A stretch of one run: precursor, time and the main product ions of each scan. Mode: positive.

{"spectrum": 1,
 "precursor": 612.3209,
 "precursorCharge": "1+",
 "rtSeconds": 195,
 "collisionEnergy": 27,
 "ms2": [[86.096, 104], [146.981, 483], [339.287, 255], [361.268, 38], [485.261, 999], [544.334, 657]]}

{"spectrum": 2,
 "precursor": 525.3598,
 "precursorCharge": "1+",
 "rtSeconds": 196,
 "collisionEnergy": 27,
 "ms2": [[86.096, 29], [184.072, 999], [185.076, 536], [186.077, 639], [187.080, 143], [340.291, 30], [507.351, 33], [525.361, 27]]}

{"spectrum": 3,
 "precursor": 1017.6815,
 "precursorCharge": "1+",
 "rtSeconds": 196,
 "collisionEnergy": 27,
 "ms2": [[86.096, 25], [104.106, 130], [184.072, 999], [478.326, 46], [496.336, 236], [504.341, 25], [522.352, 124]]}

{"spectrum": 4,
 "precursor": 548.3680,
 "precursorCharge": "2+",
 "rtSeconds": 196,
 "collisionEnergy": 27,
 "ms2": [[87.044, 34], [89.059, 117], [99.044, 29], [111.043, 21], [133.085, 143], [155.069, 33], [177.111, 39], [255.230, 999], [256.233, 44], [807.456, 20]]}

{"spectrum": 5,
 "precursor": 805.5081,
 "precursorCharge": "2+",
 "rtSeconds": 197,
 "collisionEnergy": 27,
 "ms2": [[86.096, 70], [146.981, 294], [173.504, 23], [339.287, 101], [361.269, 22], [485.261, 746], [486.264, 138], [544.334, 999], [545.337, 236]]}

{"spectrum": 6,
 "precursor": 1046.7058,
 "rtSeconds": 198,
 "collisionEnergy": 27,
 "ms2": [[86.096, 56], [104.106, 22], [146.981, 140], [184.072, 999], [185.076, 218], [186.077, 130], [339.287, 38], [485.261, 204], [486.264, 159], [522.354, 40], [523.357, 80], [524.358, 67], [525.360, 30], [544.334, 176], [545.337, 145], [546.339, 20]]}

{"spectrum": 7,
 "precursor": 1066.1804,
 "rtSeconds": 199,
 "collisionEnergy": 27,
 "ms2": [[86.096, 96], [146.981, 358], [198.088, 23], [339.287, 143], [361.269, 28], [485.261, 979], [486.264, 81], [544.334, 999], [545.337, 109]]}

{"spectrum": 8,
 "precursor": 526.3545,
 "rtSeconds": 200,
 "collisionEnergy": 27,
 "ms2": [[87.044, 46], [89.059, 192], [99.044, 45], [111.043, 30], [133.085, 170], [155.069, 39], [177.111, 45], [184.072, 247], [185.076, 175], [186.077, 261], [187.080, 96], [188.082, 27], [255.230, 999], [256.233, 51]]}

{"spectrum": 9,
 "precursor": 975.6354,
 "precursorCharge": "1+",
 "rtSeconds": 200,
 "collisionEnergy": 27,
 "ms2": [[86.096, 23], [104.106, 178], [184.072, 999], [478.326, 66], [496.336, 320], [504.341, 21], [522.351, 84]]}

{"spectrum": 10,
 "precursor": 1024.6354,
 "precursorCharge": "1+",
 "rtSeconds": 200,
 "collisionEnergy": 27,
 "ms2": [[86.096, 136], [104.106, 43], [146.981, 564], [184.072, 381], [185.076, 30], [339.287, 169], [340.291, 111], [361.270, 48], [362.271, 23], [485.261, 999], [486.264, 679], [486.305, 21], [487.264, 25], [524.269, 41], [544.334, 821], [545.288, 22], [545.337, 747]]}

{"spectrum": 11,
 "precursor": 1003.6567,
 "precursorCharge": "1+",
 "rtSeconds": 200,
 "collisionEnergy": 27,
 "ms2": [[86.096, 20], [104.106, 21], [184.072, 999], [185.076, 180], [186.076, 57], [339.287, 25], [522.352, 46], [523.356, 63], [524.269, 91], [524.358, 62]]}

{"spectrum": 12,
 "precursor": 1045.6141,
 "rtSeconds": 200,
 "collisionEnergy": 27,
 "ms2": [[86.096, 46], [104.106, 26], [146.981, 82], [184.072, 999], [185.076, 168], [186.076, 49], [339.287, 32], [485.261, 171], [486.264, 30], [522.352, 66], [523.355, 87], [524.358, 54], [544.334, 159], [545.337, 35]]}

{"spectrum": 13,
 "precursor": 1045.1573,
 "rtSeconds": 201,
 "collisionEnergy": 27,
 "ms2": [[86.096, 25], [184.072, 999], [185.076, 104], [485.261, 35], [504.342, 21], [505.345, 22], [522.352, 99], [523.356, 93], [544.334, 32]]}

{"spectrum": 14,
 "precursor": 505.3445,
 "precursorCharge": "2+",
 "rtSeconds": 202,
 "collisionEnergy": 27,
 "ms2": [[86.096, 28], [87.044, 37], [89.059, 147], [90.062, 22], [99.044, 53], [111.043, 32], [131.069, 23], [133.085, 175], [133.100, 129], [134.088, 28], [134.104, 81], [155.069, 52], [171.100, 21], [172.104, 21], [173.498, 27], [177.111, 48], [255.230, 999], [256.233, 520], [257.236, 69], [375.170, 96], [376.173, 207], [431.233, 50], [432.235, 307], [446.272, 39], [462.252, 21], [488.297, 260], [505.345, 698], [720.406, 25]]}

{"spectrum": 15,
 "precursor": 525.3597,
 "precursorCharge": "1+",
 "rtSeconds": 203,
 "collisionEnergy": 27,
 "ms2": [[86.096, 32], [184.072, 999], [185.076, 534], [186.077, 623], [187.080, 136], [340.290, 27], [507.350, 27], [525.361, 27]]}

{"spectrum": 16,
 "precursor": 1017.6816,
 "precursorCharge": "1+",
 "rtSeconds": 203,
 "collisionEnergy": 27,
 "ms2": [[86.096, 23], [104.106, 138], [184.072, 999], [478.326, 54], [496.336, 234], [504.342, 29], [522.352, 115]]}

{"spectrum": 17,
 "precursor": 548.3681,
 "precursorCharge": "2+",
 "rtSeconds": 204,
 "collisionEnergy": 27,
 "ms2": [[87.044, 41], [89.059, 136], [99.043, 30], [133.085, 147], [155.069, 32], [173.501, 29], [177.111, 51], [255.230, 999], [256.234, 47]]}

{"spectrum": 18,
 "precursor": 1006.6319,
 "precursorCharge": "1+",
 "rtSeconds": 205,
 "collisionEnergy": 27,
 "ms2": [[86.096, 26], [184.072, 999], [504.342, 31], [522.352, 89]]}

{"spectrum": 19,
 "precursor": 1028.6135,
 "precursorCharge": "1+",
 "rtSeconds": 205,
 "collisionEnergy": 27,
 "ms2": [[86.096, 83], [146.981, 406], [339.287, 191], [361.269, 35], [485.261, 999], [544.334, 742]]}

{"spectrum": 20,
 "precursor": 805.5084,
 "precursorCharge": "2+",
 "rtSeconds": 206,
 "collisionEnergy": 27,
 "ms2": [[86.096, 70], [146.981, 280], [173.496, 39], [173.505, 30], [339.287, 122], [361.269, 23], [485.261, 763], [486.264, 127], [544.334, 999], [545.337, 235]]}

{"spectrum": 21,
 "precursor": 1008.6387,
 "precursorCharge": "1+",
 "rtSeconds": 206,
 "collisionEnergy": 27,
 "ms2": [[86.096, 28], [184.072, 999], [185.076, 178], [186.077, 49], [522.351, 37], [523.242, 47], [523.356, 53], [524.248, 27], [524.359, 26]]}

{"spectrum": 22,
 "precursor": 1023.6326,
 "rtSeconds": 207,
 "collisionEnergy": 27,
 "ms2": [[86.096, 62], [104.106, 35], [146.981, 361], [184.072, 133], [339.287, 161], [361.269, 32], [485.261, 999], [544.334, 969]]}

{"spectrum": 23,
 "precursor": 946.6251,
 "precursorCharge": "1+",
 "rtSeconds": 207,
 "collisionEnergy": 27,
 "ms2": [[87.044, 30], [89.059, 74], [99.043, 30], [133.085, 62], [155.069, 24], [255.230, 999]]}

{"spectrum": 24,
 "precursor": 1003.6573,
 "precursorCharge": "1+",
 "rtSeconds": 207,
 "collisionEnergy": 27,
 "ms2": [[86.096, 48], [104.106, 196], [124.999, 22], [146.981, 52], [184.072, 999], [185.076, 191], [186.077, 58], [339.286, 52], [459.246, 248], [460.249, 144], [518.318, 168], [519.323, 127], [522.350, 61], [523.356, 62], [524.269, 308], [524.357, 53]]}

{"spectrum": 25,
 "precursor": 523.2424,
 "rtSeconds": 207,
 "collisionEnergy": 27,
 "ms2": [[184.072, 999], [185.076, 237], [505.346, 21]]}

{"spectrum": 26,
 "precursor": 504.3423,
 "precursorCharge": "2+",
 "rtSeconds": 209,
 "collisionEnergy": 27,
 "ms2": [[85.064, 28], [87.044, 27], [89.059, 80], [91.054, 26], [99.044, 30], [111.080, 64], [112.083, 25], [127.075, 30], [133.101, 999], [134.104, 682], [135.107, 152], [147.080, 34], [148.083, 23], [149.095, 186], [150.099, 126], [151.102, 30], [153.090, 86], [154.093, 54], [155.069, 29], [171.101, 210], [172.104, 149], [173.106, 54], [177.111, 30], [189.111, 187], [190.114, 147], [191.116, 71], [255.230, 664], [256.234, 35], [338.202, 27], [339.205, 32], [375.170, 140], [431.232, 158], [487.294, 152], [504.342, 139], [719.404, 24]]}

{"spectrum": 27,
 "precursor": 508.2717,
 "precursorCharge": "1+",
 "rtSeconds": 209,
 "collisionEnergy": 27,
 "ms2": [[184.072, 7], [508.272, 999]]}

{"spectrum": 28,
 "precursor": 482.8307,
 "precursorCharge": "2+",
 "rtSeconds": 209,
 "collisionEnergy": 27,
 "ms2": [[87.044, 44], [89.059, 152], [95.085, 30], [99.044, 39], [111.044, 31], [131.085, 22], [133.085, 159], [155.069, 49], [173.499, 30], [177.111, 52], [255.230, 999], [256.234, 231], [283.174, 24], [310.309, 78], [339.287, 155], [340.291, 136], [341.293, 561], [342.296, 37], [675.377, 26]]}

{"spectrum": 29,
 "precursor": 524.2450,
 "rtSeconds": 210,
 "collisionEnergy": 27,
 "ms2": [[86.096, 24], [104.106, 26], [184.072, 999], [185.076, 402], [186.076, 269], [339.287, 51], [506.348, 29], [524.242, 131]]}

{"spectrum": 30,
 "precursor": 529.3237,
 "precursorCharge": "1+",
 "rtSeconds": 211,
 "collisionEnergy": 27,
 "ms2": [[85.064, 24], [89.059, 31], [91.054, 30], [111.080, 31], [127.075, 34], [133.100, 999], [134.104, 96], [147.079, 35], [149.095, 159], [153.090, 83], [171.100, 185], [172.104, 22], [189.111, 170], [255.230, 64], [256.234, 30]]}

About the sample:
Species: Helicoverpa armigera
Acquired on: Thermo Fusion Tribrid Orbitrap
Method: positive mode
Material: whole larvae
Time: mid response (12-24 h)
Treatment: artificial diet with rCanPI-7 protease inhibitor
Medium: artificial diet
Sample: sample source: Mid
Project: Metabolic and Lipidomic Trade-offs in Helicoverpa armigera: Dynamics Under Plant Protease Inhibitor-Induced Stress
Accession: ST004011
